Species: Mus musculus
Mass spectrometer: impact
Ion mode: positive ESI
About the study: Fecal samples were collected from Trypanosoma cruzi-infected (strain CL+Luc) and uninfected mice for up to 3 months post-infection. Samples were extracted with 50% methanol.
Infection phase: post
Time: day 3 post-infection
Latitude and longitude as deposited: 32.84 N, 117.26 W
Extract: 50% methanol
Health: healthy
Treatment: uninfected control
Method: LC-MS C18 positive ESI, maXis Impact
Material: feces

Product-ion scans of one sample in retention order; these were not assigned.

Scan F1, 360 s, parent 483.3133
109.107 ... 2.7; 119.091 ... 3.4; 121.104 ... 3.3; 147.120 ... 3.2; 149.100 ... 3.8; 159.121 ... 4.8; 161.135 ... 3.6; 173.134 ... 3.2; 181.983 ... 2.8; 187.155 ... 3.0; 191.115 ... 2.8; 203.055 ... 6.3; 206.106 ... 2.7; 209.116 ... 5.2; 213.166 ... 2.4; 253.197 ... 5.6; 299.140 ... 3.1; 333.241 ... 8.2; 409.347 ... 8.8; 422.267 ... 2.9; 460.205 ... 9.9; 461.211 ... 2.3; 462.342 ... 3.4; 467.208 ... 5.1; 478.213 ... 14.6; 479.220 ... 3.1; 481.291 ... 6.8; 483.310 ... 100.0

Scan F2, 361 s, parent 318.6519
81.074 ... 7.8; 93.074 ... 7.3; 95.089 ... 6.6; 105.072 ... 7.0; 107.090 ... 12.5; 119.088 ... 7.4; 133.103 ... 8.1; 143.091 ... 7.2; 145.104 ... 7.8; 147.121 ... 18.5; 159.120 ... 11.8; 199.152 ... 9.8; 202.020 ... 11.6; 203.999 ... 9.0; 210.047 ... 13.3; 213.165 ... 9.7; 220.029 ... 15.8; 222.010 ... 29.0; 228.056 ... 9.9; 238.043 ... 17.6; 239.179 ... 10.0; 240.020 ... 10.6; 246.009 ... 17.0; 254.032 ... 11.2; 256.052 ... 23.3; 264.021 ... 42.3; 282.030 ... 100.0; 300.042 ... 10.6

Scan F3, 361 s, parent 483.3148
95.090 ... 2.2; 107.090 ... 2.5; 135.121 ... 2.2; 147.122 ... 2.8; 149.100 ... 4.5; 159.120 ... 2.0; 181.983 ... 1.8; 199.994 ... 4.8; 206.104 ... 2.6; 209.119 ... 2.0; 253.201 ... 2.0; 333.240 ... 6.6; 341.134 ... 2.5; 409.350 ... 3.2; 410.352 ... 1.9; 428.211 ... 3.3; 437.277 ... 1.7; 442.192 ... 2.4; 446.220 ... 2.6; 460.206 ... 11.2; 461.205 ... 2.9; 462.210 ... 2.0; 462.343 ... 1.9; 467.210 ... 2.9; 478.216 ... 22.3; 479.223 ... 4.6; 481.293 ... 8.6; 483.310 ... 100.0

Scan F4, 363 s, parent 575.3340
116.075 ... 4.5; 124.116 ... 5.9; 158.099 ... 10.5; 172.119 ... 12.1; 206.102 ... 7.7; 229.158 ... 9.9; 271.183 ... 100.0; 272.186 ... 18.6; 299.176 ... 45.2; 300.180 ... 11.1; 319.186 ... 28.5; 320.188 ... 6.7; 347.180 ... 9.4; 348.183 ... 3.1; 412.262 ... 12.1; 413.261 ... 4.1

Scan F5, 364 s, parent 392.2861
85.033 ... 100.0; 91.058 ... 14.1; 93.074 ... 11.9; 95.090 ... 11.7; 105.076 ... 10.1; 107.091 ... 8.4; 119.090 ... 18.3; 133.069 ... 10.1; 133.106 ... 12.3; 135.085 ... 9.7; 144.105 ... 11.1; 145.107 ... 20.9; 147.123 ... 8.7; 149.138 ... 17.5; 159.121 ... 10.3; 161.135 ... 8.7; 173.137 ... 10.4; 183.068 ... 17.1; 203.186 ... 11.2; 213.165 ... 8.4; 215.183 ... 10.1; 231.176 ... 8.4; 309.259 ... 32.5; 333.208 ... 30.5; 337.254 ... 9.9; 353.203 ... 9.1; 355.264 ... 27.0; 392.281 ... 27.9

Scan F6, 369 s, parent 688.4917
103.080 ... 14.9; 117.096 ... 9.9; 131.074 ... 100.0; 132.078 ... 8.5; 175.137 ... 6.7; 189.115 ... 16.1; 247.158 ... 5.1; 277.219 ... 3.0; 357.282 ... 7.9; 621.420 ... 38.3; 622.424 ... 4.5; 688.485 ... 5.0

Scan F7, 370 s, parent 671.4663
99.082 ... 4.5; 103.080 ... 26.2; 117.094 ... 13.8; 131.074 ... 100.0; 132.077 ... 10.4; 135.121 ... 4.6; 147.119 ... 3.7; 149.136 ... 4.2; 161.120 ... 4.8; 163.151 ... 4.1; 168.068 ... 4.3; 175.138 ... 8.9; 189.118 ... 6.1; 247.155 ... 5.3; 277.222 ... 9.6; 279.147 ... 3.7; 279.240 ... 4.1; 335.220 ... 5.2; 357.283 ... 39.2; 358.285 ... 9.2; 415.286 ... 4.7; 449.258 ... 4.8; 500.375 ... 6.6; 547.229 ... 5.1; 668.477 ... 8.5; 669.367 ... 5.3; 669.409 ... 5.4; 669.499 ... 21.7

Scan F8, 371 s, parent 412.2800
93.075 ... 5.0; 95.089 ... 6.2; 107.089 ... 7.1; 109.105 ... 7.5; 121.105 ... 8.6; 133.106 ... 9.3; 135.121 ... 14.1; 147.120 ... 9.7; 149.136 ... 10.0; 159.121 ... 4.7; 161.136 ... 11.9; 163.151 ... 9.3; 175.151 ... 8.6; 195.140 ... 7.7; 201.167 ... 6.4; 215.182 ... 14.3; 221.155 ... 8.0; 229.196 ... 4.6; 235.174 ... 4.6; 243.213 ... 8.2; 247.172 ... 12.2; 261.186 ... 8.3; 275.204 ... 6.2; 321.260 ... 5.6; 339.270 ... 6.3; 357.281 ... 100.0; 358.283 ... 25.0; 395.226 ... 10.0

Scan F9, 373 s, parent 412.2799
95.090 ... 6.0; 107.089 ... 6.9; 109.106 ... 7.8; 119.090 ... 7.1; 121.105 ... 6.0; 133.105 ... 5.3; 135.120 ... 15.1; 147.119 ... 13.2; 149.136 ... 11.2; 161.136 ... 10.7; 175.151 ... 9.6; 187.150 ... 5.9; 189.166 ... 4.8; 195.141 ... 9.3; 201.168 ... 6.7; 215.183 ... 13.3; 221.158 ... 6.6; 229.198 ... 5.9; 235.172 ... 5.7; 243.213 ... 8.2; 247.172 ... 8.8; 249.187 ... 4.8; 261.185 ... 8.2; 275.203 ... 6.9; 339.271 ... 6.7; 357.280 ... 100.0; 358.284 ... 26.7; 395.229 ... 10.3

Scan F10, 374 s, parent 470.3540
81.073 ... 4.2; 85.033 ... 34.9; 93.075 ... 5.7; 95.089 ... 8.0; 107.090 ... 6.0; 121.104 ... 9.6; 133.105 ... 7.0; 135.120 ... 14.8; 137.099 ... 3.9; 144.106 ... 11.8; 147.119 ... 7.2; 149.137 ... 7.5; 161.137 ... 4.2; 165.093 ... 4.8; 165.130 ... 3.8; 175.152 ... 3.9; 177.131 ... 4.2; 195.141 ... 5.4; 241.198 ... 4.6; 249.223 ... 3.6; 259.209 ... 4.4; 277.219 ... 39.7; 278.221 ... 9.5; 361.239 ... 8.4; 379.250 ... 11.1; 380.254 ... 4.1; 449.255 ... 4.8; 470.349 ... 100.0

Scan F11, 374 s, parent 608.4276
149.135 ... 3.1; 161.136 ... 4.2; 165.094 ... 8.2; 215.182 ... 4.6; 221.157 ... 3.1; 247.171 ... 4.1; 275.202 ... 4.3; 339.272 ... 4.6; 357.281 ... 100.0; 358.284 ... 25.3; 359.285 ... 3.8; 412.274 ... 3.2; 413.237 ... 4.1; 431.249 ... 20.1; 432.251 ... 6.1; 447.243 ... 5.5; 449.258 ... 42.3; 450.262 ... 12.5; 451.259 ... 3.1; 467.269 ... 20.1; 468.273 ... 5.1

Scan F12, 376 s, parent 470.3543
85.033 ... 49.4; 95.089 ... 15.3; 107.090 ... 10.4; 119.089 ... 11.5; 121.105 ... 12.1; 133.106 ... 12.7; 135.121 ... 17.5; 144.105 ... 15.3; 147.121 ... 13.9; 149.136 ... 11.7; 161.137 ... 10.3; 165.095 ... 17.4; 165.130 ... 7.3; 175.150 ... 9.0; 205.126 ... 7.0; 241.195 ... 7.8; 277.219 ... 51.3; 278.225 ... 6.9; 357.285 ... 7.2; 361.241 ... 7.9; 379.252 ... 11.5; 397.313 ... 6.6; 413.239 ... 11.1; 431.246 ... 10.7; 447.240 ... 7.2; 449.262 ... 12.8; 467.275 ... 7.4; 470.350 ... 100.0

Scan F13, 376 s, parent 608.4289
135.121 ... 3.9; 163.152 ... 3.2; 165.095 ... 21.1; 175.151 ... 3.0; 195.144 ... 3.1; 214.049 ... 4.7; 221.157 ... 5.0; 229.197 ... 4.0; 247.173 ... 4.7; 261.188 ... 4.7; 275.204 ... 4.9; 339.271 ... 3.6; 357.280 ... 100.0; 358.284 ... 26.2; 359.288 ... 4.6; 413.236 ... 4.5; 414.271 ... 3.1; 431.249 ... 17.6; 432.251 ... 4.7; 447.241 ... 7.3; 448.244 ... 3.1; 449.260 ... 39.7; 450.260 ... 10.3; 467.268 ... 15.6; 468.272 ... 5.3; 605.334 ... 5.7; 606.331 ... 3.1; 606.367 ... 3.2

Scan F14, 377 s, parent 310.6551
91.059 ... 7.6; 95.091 ... 7.0; 105.075 ... 7.3; 107.089 ... 8.6; 119.089 ... 10.6; 123.047 ... 20.0; 133.106 ... 7.5; 145.105 ... 8.3; 147.120 ... 7.6; 157.104 ... 7.5; 159.119 ... 10.3; 184.011 ... 9.1; 186.026 ... 18.8; 199.152 ... 7.4; 202.020 ... 24.8; 204.037 ... 17.8; 213.166 ... 7.1; 220.031 ... 33.8; 222.045 ... 17.9; 230.015 ... 31.5; 238.041 ... 38.1; 240.057 ... 21.6; 248.025 ... 55.3; 249.028 ... 6.8; 266.036 ... 100.0; 267.036 ... 12.4; 284.048 ... 16.8; 293.217 ... 8.1

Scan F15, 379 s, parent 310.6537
105.075 ... 6.7; 119.090 ... 10.6; 123.047 ... 32.6; 131.089 ... 5.7; 133.104 ... 9.5; 145.104 ... 14.6; 147.120 ... 9.2; 159.121 ... 10.7; 171.120 ... 5.9; 173.134 ... 8.3; 184.010 ... 9.9; 185.135 ... 7.0; 186.024 ... 15.1; 199.151 ... 6.9; 202.021 ... 16.0; 204.036 ... 15.1; 213.169 ... 6.3; 220.031 ... 25.5; 222.046 ... 14.9; 230.015 ... 27.1; 238.041 ... 42.9; 240.057 ... 26.4; 248.026 ... 65.8; 249.028 ... 6.5; 254.206 ... 5.5; 266.036 ... 100.0; 267.040 ... 8.3; 284.046 ... 11.1

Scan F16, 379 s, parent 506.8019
93.074 ... 8.7; 121.106 ... 6.8; 147.122 ... 8.0; 159.121 ... 7.8; 161.134 ... 7.9; 165.092 ... 8.7; 205.124 ... 8.1; 215.183 ... 7.1; 230.015 ... 20.1; 247.173 ... 12.6; 248.025 ... 45.5; 261.186 ... 9.1; 266.037 ... 70.3; 267.041 ... 11.3; 284.046 ... 9.1; 302.148 ... 7.9; 319.659 ... 8.3; 355.264 ... 100.0; 356.268 ... 20.1; 357.281 ... 53.8; 358.295 ... 8.3; 413.241 ... 10.6; 429.231 ... 7.7; 431.249 ... 15.9; 447.241 ... 16.3; 449.259 ... 25.6; 465.251 ... 12.7; 467.270 ... 10.1

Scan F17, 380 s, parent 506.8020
95.091 ... 11.9; 133.106 ... 11.4; 146.066 ... 18.3; 147.120 ... 11.4; 159.122 ... 9.4; 161.136 ... 11.4; 165.094 ... 18.2; 230.016 ... 17.1; 247.171 ... 10.5; 248.025 ... 35.4; 249.028 ... 10.0; 266.035 ... 100.0; 284.045 ... 11.3; 302.147 ... 9.6; 311.150 ... 12.8; 355.265 ... 81.3; 356.271 ... 25.6; 357.281 ... 79.3; 358.281 ... 13.6; 411.220 ... 14.2; 413.244 ... 16.0; 429.234 ... 21.3; 431.252 ... 13.7; 447.244 ... 21.3; 449.259 ... 22.0; 465.253 ... 15.4; 467.268 ... 9.9; 505.302 ... 17.3

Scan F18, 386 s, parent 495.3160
81.073 ... 1.1; 95.090 ... 1.4; 107.091 ... 2.1; 121.107 ... 1.3; 127.115 ... 1.2; 137.136 ... 1.9; 165.094 ... 6.8; 166.099 ... 1.8; 179.072 ... 1.8; 184.077 ... 4.8; 275.203 ... 1.6; 327.197 ... 2.9; 328.195 ... 1.4; 333.241 ... 2.5; 337.267 ... 1.4; 342.175 ... 1.1; 355.193 ... 2.1; 367.219 ... 1.6; 411.251 ... 11.5; 412.258 ... 6.0; 457.224 ... 1.7; 461.291 ... 2.3; 461.794 ... 1.4; 477.292 ... 1.9; 492.232 ... 1.2; 493.266 ... 1.3; 493.319 ... 1.9; 495.309 ... 100.0

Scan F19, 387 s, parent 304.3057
91.059 ... 82.9; 92.061 ... 4.7; 212.240 ... 100.0; 213.243 ... 11.1; 304.302 ... 89.0

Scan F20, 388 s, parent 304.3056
91.059 ... 84.8; 92.061 ... 5.2; 212.240 ... 100.0; 213.243 ... 10.9; 304.303 ... 74.3

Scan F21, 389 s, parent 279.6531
81.075 ... 8.1; 86.101 ... 12.8; 104.111 ... 44.4; 105.115 ... 5.6; 112.995 ... 25.7; 118.924 ... 6.5; 125.004 ... 30.1; 131.005 ... 22.9; 136.934 ... 30.3; 139.035 ... 7.6; 149.015 ... 9.6; 154.946 ... 24.8; 162.950 ... 17.0; 163.019 ... 4.6; 166.066 ... 7.4; 172.955 ... 16.2; 180.961 ... 20.7; 184.077 ... 100.0; 190.964 ... 9.2; 192.961 ... 6.7; 198.971 ... 19.9; 199.980 ... 4.1; 210.971 ... 9.0; 216.981 ... 22.2; 228.982 ... 13.6; 240.034 ... 4.6; 240.102 ... 8.9; 258.043 ... 4.4

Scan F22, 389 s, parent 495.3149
147.119 ... 0.7; 165.093 ... 1.7; 179.075 ... 0.7; 184.076 ... 1.8; 191.109 ... 1.0; 327.195 ... 7.8; 328.201 ... 1.8; 329.201 ... 0.5; 333.241 ... 0.8; 337.209 ... 0.6; 342.183 ... 0.8; 355.190 ... 4.0; 356.190 ... 1.1; 393.242 ... 0.8; 411.252 ... 13.0; 412.255 ... 4.0; 473.207 ... 0.6; 477.299 ... 2.2; 493.292 ... 0.8; 495.309 ... 100.0

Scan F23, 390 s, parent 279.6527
79.060 ... 6.3; 86.100 ... 18.1; 95.091 ... 5.5; 104.111 ... 34.4; 109.105 ... 4.7; 112.995 ... 29.4; 118.923 ... 8.1; 125.004 ... 25.6; 131.006 ... 16.8; 136.935 ... 20.4; 139.036 ... 9.2; 149.015 ... 13.6; 154.946 ... 20.2; 162.949 ... 20.0; 163.018 ... 5.0; 166.067 ... 8.4; 172.956 ... 15.6; 180.961 ... 28.2; 184.076 ... 100.0; 185.076 ... 5.4; 190.965 ... 8.5; 192.960 ... 5.0; 198.970 ... 29.1; 199.977 ... 5.5; 210.972 ... 9.7; 216.983 ... 21.2; 228.983 ... 11.4; 258.046 ... 7.5

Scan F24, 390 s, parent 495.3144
145.104 ... 0.6; 165.093 ... 3.0; 179.074 ... 0.9; 184.077 ... 2.0; 188.146 ... 1.7; 191.110 ... 0.9; 205.125 ... 1.0; 222.131 ... 3.0; 223.134 ... 0.9; 258.121 ... 0.9; 284.237 ... 0.8; 326.187 ... 0.7; 327.197 ... 6.2; 328.200 ... 1.4; 333.242 ... 0.9; 335.217 ... 1.5; 336.224 ... 0.5; 341.162 ... 0.5; 355.194 ... 2.3; 356.190 ... 0.6; 395.217 ... 0.6; 411.253 ... 11.9; 412.257 ... 4.9; 413.260 ... 0.9; 477.301 ... 2.5; 478.304 ... 0.6; 493.296 ... 1.1; 495.310 ... 100.0

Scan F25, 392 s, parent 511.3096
109.105 ... 1.6; 121.106 ... 1.4; 123.085 ... 1.9; 133.104 ... 1.7; 165.094 ... 2.9; 165.132 ... 1.8; 184.076 ... 5.2; 205.127 ... 1.7; 337.276 ... 3.7; 369.202 ... 5.5; 370.213 ... 1.4; 371.189 ... 2.0; 395.259 ... 3.4; 425.277 ... 1.5; 435.257 ... 1.2; 493.290 ... 4.9; 494.300 ... 2.1; 509.288 ... 15.1; 511.305 ... 100.0

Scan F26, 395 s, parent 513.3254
131.075 ... 1.4; 184.076 ... 1.0; 493.297 ... 2.6; 495.306 ... 1.1; 511.305 ... 32.0; 513.320 ... 100.0

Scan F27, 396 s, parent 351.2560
98.979 ... 5.3; 121.032 ... 3.8; 123.048 ... 2.0; 126.058 ... 2.0; 133.103 ... 2.0; 134.066 ... 1.9; 147.122 ... 3.8; 151.041 ... 2.3; 165.090 ... 1.9; 173.137 ... 1.7; 175.158 ... 2.1; 179.036 ... 3.1; 190.989 ... 2.8; 197.049 ... 1.8; 274.099 ... 2.1; 295.152 ... 2.0; 311.161 ... 2.0; 325.208 ... 8.2; 329.194 ... 2.8; 333.176 ... 2.3; 343.215 ... 3.4; 349.236 ... 29.6; 351.252 ... 100.0

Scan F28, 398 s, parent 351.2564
116.989 ... 1.0; 121.031 ... 1.0; 123.048 ... 11.4; 137.062 ... 0.8; 145.107 ... 0.8; 149.100 ... 0.8; 151.043 ... 1.1; 178.056 ... 0.9; 179.036 ... 1.7; 203.072 ... 0.9; 274.098 ... 1.1; 325.209 ... 1.4; 333.250 ... 1.0; 349.235 ... 8.4; 351.253 ... 100.0

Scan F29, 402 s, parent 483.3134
107.089 ... 1.9; 119.089 ... 1.7; 133.089 ... 2.8; 135.119 ... 2.2; 149.097 ... 3.2; 151.079 ... 2.6; 161.138 ... 1.7; 165.094 ... 3.9; 184.079 ... 4.1; 308.295 ... 16.7; 309.297 ... 5.0; 313.277 ... 2.0; 333.245 ... 8.8; 334.247 ... 1.9; 339.294 ... 1.7; 361.183 ... 1.8; 393.285 ... 1.7; 423.326 ... 2.8; 446.287 ... 4.5; 463.276 ... 3.1; 465.294 ... 1.8; 481.294 ... 16.8; 483.307 ... 100.0

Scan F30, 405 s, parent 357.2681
107.089 ... 37.3; 119.088 ... 55.9; 123.121 ... 32.6; 145.102 ... 46.6; 159.120 ... 32.6; 165.094 ... 41.1; 179.038 ... 44.1; 311.191 ... 100.0; 329.202 ... 98.3
